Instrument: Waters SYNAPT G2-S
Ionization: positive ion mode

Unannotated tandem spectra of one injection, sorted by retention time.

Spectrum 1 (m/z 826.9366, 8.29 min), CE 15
187.108;0.829 500.279;0.689 703.072;0.777 708.478;0.711 740.637;0.785 765.343;0.874 767.342;0.941 787.370;0.837 797.401;0.733 803.250;0.696 807.754;0.719 811.742;0.726 822.602;1.000 825.412;0.726

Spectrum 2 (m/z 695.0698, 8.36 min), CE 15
110.072;0.693 129.104;1.000 199.106;0.444 450.121;0.645 609.544;0.458 620.990;0.535 631.237;0.491 655.038;0.731 655.760;0.442 665.981;0.475 688.803;0.496 689.118;0.578 690.989;0.502 693.329;0.447

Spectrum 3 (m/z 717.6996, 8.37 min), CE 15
129.103;0.871 178.106;0.585 563.312;0.633 579.844;0.531 654.973;0.673 655.750;0.803 668.586;0.796 670.841;0.932 673.778;1.000 682.589;0.592 695.313;0.551 702.550;0.531 703.848;0.837 706.612;0.564

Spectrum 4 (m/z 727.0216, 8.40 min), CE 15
114.055;0.423 115.086;0.438 231.063;0.656 415.150;0.527 572.833;1.000 597.747;0.455 621.729;0.612 643.474;0.487 692.330;0.433 700.847;0.607 714.940;0.504 717.847;0.536 721.028;0.656 725.456;0.451

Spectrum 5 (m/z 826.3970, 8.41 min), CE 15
653.343;1.000 653.852;0.526 688.821;0.515 745.343;0.364 763.976;0.463 769.416;0.493 777.080;0.382 786.396;0.393 786.950;0.382 799.572;0.375 806.437;0.360 820.351;0.448 823.372;0.680 826.386;0.368

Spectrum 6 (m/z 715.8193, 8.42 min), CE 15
129.104;0.754 545.658;0.606 609.293;0.782 667.120;0.735 672.348;0.600 675.582;1.000 683.390;0.577 684.343;0.547 690.010;0.606 697.112;0.559 697.583;0.547 700.132;0.545 705.386;0.688 710.724;0.588

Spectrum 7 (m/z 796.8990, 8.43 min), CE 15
505.273;0.173 665.987;0.179 685.830;0.180 700.353;0.238 741.821;0.180 768.050;0.180 772.400;0.223 775.384;0.208 781.039;0.192 783.591;0.182 784.407;0.250 789.890;0.185 793.873;0.214 796.901;1.000

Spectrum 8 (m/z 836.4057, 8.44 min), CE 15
235.108;0.551 700.348;0.512 760.440;0.661 770.280;0.499 776.724;0.530 778.705;0.630 778.726;1.000 782.835;0.499 789.302;0.798 818.051;0.551 828.353;0.493 832.242;0.530 832.735;0.708 833.980;0.488

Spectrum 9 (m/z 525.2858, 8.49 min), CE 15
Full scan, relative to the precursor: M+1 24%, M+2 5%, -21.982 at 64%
525.286;1.000

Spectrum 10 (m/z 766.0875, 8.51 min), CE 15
110.071;0.346 129.103;0.281 183.149;0.196 185.090;0.267 676.257;0.207 694.832;0.200 702.521;0.191 711.168;0.200 729.979;0.244 744.734;0.226 750.137;0.247 753.344;0.213 760.629;0.198 766.091;1.000

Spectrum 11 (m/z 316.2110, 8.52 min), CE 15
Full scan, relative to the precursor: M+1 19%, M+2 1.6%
118.924;0.346 128.061;0.321 158.029;1.000 168.079;0.478 172.094;0.358 172.121;0.321 178.942;0.321 197.112;0.370 209.112;0.580 226.097;0.370 265.091;0.321 270.059;0.420 289.138;0.667 291.982;0.469

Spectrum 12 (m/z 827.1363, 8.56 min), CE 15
129.101;0.321 185.095;0.228 187.107;0.266 464.176;0.339 710.981;0.269 731.965;0.217 742.953;0.230 747.640;0.226 753.581;0.219 778.580;0.230 810.733;0.217 825.399;0.519 825.413;1.000 827.141;0.315

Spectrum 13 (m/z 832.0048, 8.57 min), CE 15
129.102;0.569 201.089;0.581 227.102;0.654 774.699;0.767 782.981;0.599 806.997;0.719 811.001;0.581 812.427;0.929 818.007;0.647 823.333;0.575 824.848;0.647 826.713;0.603 827.069;1.000 829.687;0.611

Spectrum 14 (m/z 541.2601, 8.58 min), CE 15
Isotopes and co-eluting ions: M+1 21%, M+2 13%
120.081;0.528 130.086;0.585 136.075;0.683 183.113;0.618 183.176;0.691 224.106;0.444 263.948;0.569 287.116;0.463 366.177;0.715 376.693;0.545 380.872;0.480 488.732;0.553 522.941;0.528 534.865;1.000

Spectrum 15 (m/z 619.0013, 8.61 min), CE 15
101.046;0.068 110.071;0.062 129.101;0.168 136.077;0.061 357.239;0.092 413.783;0.061 563.251;0.053 570.247;0.080 573.260;0.072 583.655;0.085 585.045;0.053 607.985;0.054 612.288;0.055 619.004;1.000

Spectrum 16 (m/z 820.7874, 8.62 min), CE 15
129.099;0.312 155.082;0.311 185.093;1.000 256.128;0.484 724.402;0.291 733.644;0.487 759.593;0.414 762.355;0.285 764.673;0.448 802.888;0.359 804.404;0.300 810.694;0.368 813.644;0.288 815.093;0.398

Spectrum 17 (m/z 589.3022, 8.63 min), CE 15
110.073;0.855 129.102;1.000 132.159;0.417 169.059;0.481 173.130;0.580 185.092;0.474 279.178;0.516 316.925;0.459 453.740;0.615 508.216;0.601 514.244;0.445 539.516;0.573 563.016;0.445 567.222;0.530

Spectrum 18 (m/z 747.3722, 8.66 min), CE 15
110.071;0.545 185.095;0.455 381.213;0.390 555.272;0.428 558.292;0.412 598.623;0.556 623.842;1.000 671.060;0.385 688.398;0.417 711.716;0.492 720.625;0.594 726.669;0.519 735.678;0.433 737.467;0.423

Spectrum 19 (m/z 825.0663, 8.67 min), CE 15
120.081;0.774 386.458;0.814 647.285;0.758 653.592;0.734 700.803;0.742 756.128;0.693 770.751;1.000 776.357;0.718 787.613;0.798 788.766;0.693 791.768;0.887 801.883;0.814 807.554;0.766 811.865;0.702

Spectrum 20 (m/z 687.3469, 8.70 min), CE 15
110.071;0.072 129.101;0.062 136.074;0.051 175.120;0.058 255.147;0.048 272.175;0.068 385.253;0.081 544.283;0.048 645.516;0.060 654.332;0.048 666.083;0.048 672.261;0.057 678.515;0.050 687.348;1.000

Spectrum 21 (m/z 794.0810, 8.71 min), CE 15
185.091;0.917 242.118;0.707 504.608;0.667 677.073;0.609 683.666;0.827 741.357;0.780 756.359;0.782 770.593;0.628 771.625;1.000 773.722;0.628 773.922;0.641 778.350;0.769 783.023;0.872 790.115;0.622

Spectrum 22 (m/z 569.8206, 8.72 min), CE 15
101.015;0.179 104.054;0.147 110.071;0.164 129.101;0.359 136.075;0.214 158.038;0.155 186.033;1.000 187.034;0.257 214.942;0.160 362.036;0.153 419.271;0.309 513.316;0.223 562.628;0.153 569.819;0.574

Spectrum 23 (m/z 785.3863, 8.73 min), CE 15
158.038;0.110 186.033;1.000 285.102;0.241 398.184;0.116 455.198;0.204 455.207;0.450 456.206;0.190 457.203;0.061 540.298;0.057 568.286;0.150 569.292;0.134 639.326;0.196 749.049;0.062 785.394;0.970

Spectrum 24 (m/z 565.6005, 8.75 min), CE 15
129.103;1.000 147.114;0.185 186.033;0.565 213.088;0.225 226.117;0.300 262.138;0.319 344.129;0.246 458.245;0.223 519.310;0.190 528.296;0.362 528.628;0.204 555.419;0.179 559.931;0.244 565.601;0.686

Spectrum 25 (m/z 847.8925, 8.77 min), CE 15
129.101;0.583 734.109;0.674 756.988;0.490 774.848;0.479 787.904;0.600 800.995;0.511 804.536;0.631 807.147;0.526 826.826;1.000 838.736;0.521 839.743;0.595 843.806;0.610 846.104;0.837 847.904;0.797

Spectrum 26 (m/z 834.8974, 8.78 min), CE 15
110.069;1.000 129.101;0.533 590.226;0.437 667.811;0.451 703.809;0.442 710.556;0.593 778.061;0.800 784.999;0.612 801.402;0.492 811.893;0.446 819.275;0.478 820.393;0.699 832.404;0.538 834.891;0.483

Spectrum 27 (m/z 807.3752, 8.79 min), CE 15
129.104;0.322 181.101;0.350 670.304;0.293 686.705;0.300 732.617;0.326 749.819;0.326 781.624;0.293 783.664;0.357 790.753;0.565 791.036;0.326 796.398;0.488 799.783;0.343 803.589;0.313 807.384;1.000

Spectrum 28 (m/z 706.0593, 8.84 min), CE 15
110.072;1.000 129.102;0.546 169.135;0.332 199.108;0.534 227.102;0.335 302.134;0.587 471.808;0.260 536.298;0.277 565.864;0.296 586.823;0.346 634.305;0.390 687.799;0.270 689.947;0.274 700.335;0.446

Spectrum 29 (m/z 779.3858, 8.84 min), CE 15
490.296;0.084 491.304;0.070 536.305;0.059 619.336;0.312 620.345;0.099 647.338;0.079 665.339;0.109 665.354;0.062 690.377;0.268 691.379;0.061 755.540;0.060 762.358;0.240 777.240;0.059 779.387;1.000

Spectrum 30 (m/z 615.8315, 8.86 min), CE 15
129.102;1.000 226.116;0.316 229.119;0.327 345.660;0.336 381.190;0.320 564.258;0.328 566.070;0.316 566.575;0.316 575.319;0.361 598.302;0.357 600.622;0.300 610.224;0.434 610.521;0.401 613.511;0.316

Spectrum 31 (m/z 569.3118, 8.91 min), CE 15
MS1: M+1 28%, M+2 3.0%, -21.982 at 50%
569.312;1.000

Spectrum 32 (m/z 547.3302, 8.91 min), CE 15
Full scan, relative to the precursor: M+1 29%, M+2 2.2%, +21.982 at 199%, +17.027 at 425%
129.103;0.966 130.087;0.682 133.084;1.000 155.081;0.683 177.113;0.997 186.126;0.671 195.115;0.702 203.095;0.519 205.107;0.560 474.289;0.926 479.046;0.641 521.172;0.549 531.762;0.661 540.547;0.865

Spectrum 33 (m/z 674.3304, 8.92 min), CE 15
159.075;0.467 195.108;0.507 453.241;0.467 547.703;1.000 552.287;0.452 615.624;0.452 626.774;0.481 644.716;0.755 649.837;0.881 658.193;0.452 661.650;0.533 665.641;0.548 668.991;0.607 674.328;0.748

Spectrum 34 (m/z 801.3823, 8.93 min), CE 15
129.103;0.395 522.554;0.280 605.310;0.224 634.462;0.267 669.304;0.232 669.630;0.296 717.043;0.237 767.333;0.248 768.740;0.323 771.083;0.227 796.196;0.248 798.152;0.221 798.170;0.280 801.374;1.000

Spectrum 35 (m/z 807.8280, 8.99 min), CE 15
129.104;0.168 461.078;0.333 599.940;0.178 692.588;0.154 709.973;0.175 757.040;0.196 757.723;0.148 762.225;0.157 764.849;0.151 767.665;0.154 790.342;0.181 793.119;0.296 804.040;0.149 807.828;1.000

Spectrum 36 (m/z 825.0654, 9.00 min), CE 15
110.071;0.604 599.666;0.655 616.285;0.842 643.750;0.842 759.659;0.971 762.654;0.633 772.389;0.792 794.839;0.870 796.935;0.633 799.894;0.619 813.771;0.655 814.391;0.612 814.941;0.604 819.801;1.000

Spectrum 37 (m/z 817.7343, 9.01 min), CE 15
541.223;0.752 541.727;0.671 621.020;0.571 642.795;0.528 721.304;0.503 768.632;0.546 798.263;0.559 798.944;0.540 803.384;0.857 803.781;0.627 803.990;0.546 808.596;1.000 811.093;0.546 812.880;0.522

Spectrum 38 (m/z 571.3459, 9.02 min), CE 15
129.102;0.649 169.134;0.377 177.064;0.356 395.208;0.328 409.013;0.270 426.266;0.328 440.751;0.287 471.575;0.374 472.193;0.299 524.944;0.362 548.278;0.287 556.773;0.506 558.287;1.000 564.199;0.385

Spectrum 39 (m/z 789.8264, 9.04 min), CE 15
509.283;0.419 600.343;0.405 629.310;0.370 652.381;0.428 709.506;0.409 726.928;0.373 737.682;0.461 747.510;0.419 756.627;0.426 761.623;0.384 781.731;0.666 782.833;0.612 786.638;0.409 789.821;1.000

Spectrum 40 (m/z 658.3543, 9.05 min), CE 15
120.080;0.524 420.244;0.594 422.209;0.417 575.321;0.492 588.958;0.583 602.292;0.583 606.526;0.551 614.786;0.417 626.370;0.438 628.311;0.417 632.389;0.449 649.921;0.540 654.543;0.487 658.363;1.000

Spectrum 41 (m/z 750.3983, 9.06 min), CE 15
110.072;0.598 129.105;0.689 136.075;0.673 159.094;0.605 169.137;0.716 421.938;0.680 485.983;0.598 568.284;1.000 568.542;0.917 645.331;0.710 692.850;0.987 709.379;0.710 730.348;0.868 748.007;0.785

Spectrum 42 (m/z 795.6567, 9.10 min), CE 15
129.101;0.129 195.076;0.113 657.172;0.120 675.317;0.119 686.885;0.114 697.285;0.132 760.990;0.150 761.362;0.110 770.390;0.197 773.957;0.110 780.553;0.113 781.400;0.112 787.333;0.130 795.655;1.000

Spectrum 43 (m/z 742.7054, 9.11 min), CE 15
129.102;0.683 631.302;0.658 704.329;0.677 706.417;0.756 718.343;0.786 721.216;0.921 723.992;0.755 724.343;1.000 724.682;0.713 729.039;0.866 731.363;0.689 732.345;0.811 737.368;0.785 742.701;0.703

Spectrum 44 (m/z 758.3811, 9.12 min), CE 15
129.104;0.516 169.096;0.503 580.278;0.586 603.332;0.509 689.317;0.592 698.842;0.757 713.841;0.573 718.380;0.522 731.334;0.528 742.302;0.522 744.354;0.999 751.676;1.000 752.030;0.680 755.379;0.674

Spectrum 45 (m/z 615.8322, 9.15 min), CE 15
115.086;0.475 120.079;0.871 129.101;0.688 129.106;0.459 130.050;0.531 147.075;0.633 189.089;0.442 325.148;0.660 477.206;0.436 499.803;1.000 512.305;0.646 521.224;0.510 592.939;0.442 596.787;0.483

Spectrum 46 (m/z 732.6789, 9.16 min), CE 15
110.072;0.464 129.103;0.732 139.089;0.465 327.216;0.477 562.302;0.524 665.971;0.610 677.970;0.477 679.512;0.512 695.672;1.000 696.338;0.459 712.333;0.483 721.210;0.471 723.329;0.529 728.537;0.622

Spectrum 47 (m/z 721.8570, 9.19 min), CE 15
110.069;0.735 129.101;0.819 322.144;0.728 531.843;0.858 650.662;0.709 665.312;0.773 666.439;1.000 684.539;0.709 695.587;0.773 701.490;0.782 706.772;0.709 713.335;0.845 717.710;0.801 721.850;0.822

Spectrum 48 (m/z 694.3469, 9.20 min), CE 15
223.115;0.434 227.159;0.433 326.135;0.431 523.934;0.402 562.807;0.438 576.785;0.442 623.459;0.527 653.152;0.433 667.535;0.871 676.298;0.526 689.036;0.629 689.375;1.000 689.709;0.423 690.020;0.853

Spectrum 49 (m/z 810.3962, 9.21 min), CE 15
110.072;0.667 646.307;0.654 713.355;0.573 733.387;0.455 762.358;0.641 776.462;0.667 781.291;0.455 800.325;0.473 805.870;0.566 807.141;0.764 808.427;0.495 808.630;0.486 810.388;0.639 810.402;1.000

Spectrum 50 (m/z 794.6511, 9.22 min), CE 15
129.103;0.744 374.709;0.524 648.109;0.530 704.280;0.607 721.874;0.500 750.638;0.506 752.367;0.535 763.049;0.542 768.474;0.613 786.586;0.833 787.252;0.762 787.370;0.780 788.641;1.000 789.408;0.565

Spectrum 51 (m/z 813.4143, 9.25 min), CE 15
183.147;0.563 760.588;0.577 770.136;0.987 770.383;0.678 770.405;0.754 770.643;0.736 770.661;0.583 770.883;0.723 775.005;0.930 784.071;0.607 791.381;0.511 793.802;0.638 798.063;1.000 810.578;0.565

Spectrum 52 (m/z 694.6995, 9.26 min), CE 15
120.080;0.800 129.101;0.876 362.680;0.659 498.722;0.566 603.990;0.535 608.896;0.522 609.802;0.547 648.761;0.609 651.812;1.000 654.323;0.758 658.145;0.572 685.271;0.553 691.001;0.566 694.707;0.839

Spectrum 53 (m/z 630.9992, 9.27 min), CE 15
102.092;0.614 110.070;0.665 129.101;1.000 496.293;0.564 505.756;0.532 526.227;0.545 566.915;0.481 580.226;0.513 601.167;0.487 601.595;0.423 607.609;0.507 611.259;0.603 616.692;0.481 622.757;0.519

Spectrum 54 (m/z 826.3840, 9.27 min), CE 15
120.081;0.766 129.103;0.808 678.107;0.947 760.767;0.564 774.959;0.527 795.113;0.564 806.655;0.564 809.084;0.547 813.006;1.000 820.888;0.521 823.817;0.585 824.622;0.681 826.377;0.850 826.396;0.800

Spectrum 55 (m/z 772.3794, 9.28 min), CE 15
129.102;0.523 136.075;0.448 676.653;0.445 688.315;0.562 730.322;0.362 730.813;0.363 740.347;0.375 751.814;1.000 752.310;0.606 752.821;0.766 752.949;0.355 756.381;0.465 762.619;0.438 767.397;0.660

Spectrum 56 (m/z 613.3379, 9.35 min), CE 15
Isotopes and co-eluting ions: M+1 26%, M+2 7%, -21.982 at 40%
129.102;0.007 130.049;0.006 169.098;0.006 183.150;0.006 228.103;0.006 302.150;0.006 355.181;0.006 402.170;0.007 422.217;0.008 442.709;0.008 464.239;0.007 580.293;0.006 583.318;0.006 613.339;1.000

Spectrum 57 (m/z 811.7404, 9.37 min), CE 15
535.736;0.583 635.317;0.593 667.974;0.743 723.346;0.583 752.132;0.578 755.348;0.663 756.904;0.578 762.555;0.733 775.953;1.000 778.342;0.640 785.293;0.931 793.326;0.507 803.614;0.759 811.734;0.741

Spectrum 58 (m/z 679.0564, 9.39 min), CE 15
120.083;0.587 129.103;0.930 134.121;0.727 267.160;0.636 385.169;0.581 498.761;0.699 540.095;0.797 583.278;0.573 631.713;0.650 632.900;0.706 666.719;0.602 674.674;0.853 676.042;1.000 679.050;0.615

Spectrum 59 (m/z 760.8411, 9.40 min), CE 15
110.071;0.427 120.080;0.501 129.103;0.392 141.103;0.257 212.101;0.267 325.188;0.242 557.505;0.226 709.441;0.317 710.835;0.240 718.876;0.234 725.758;0.288 741.905;0.216 747.625;0.238 760.846;1.000

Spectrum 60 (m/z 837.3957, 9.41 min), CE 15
155.083;0.838 645.275;0.709 740.869;0.723 751.007;0.824 770.404;0.750 791.841;0.797 814.195;0.838 814.223;0.811 817.237;0.932 830.822;0.824 832.398;0.892 835.330;0.743 835.385;0.803 835.662;1.000
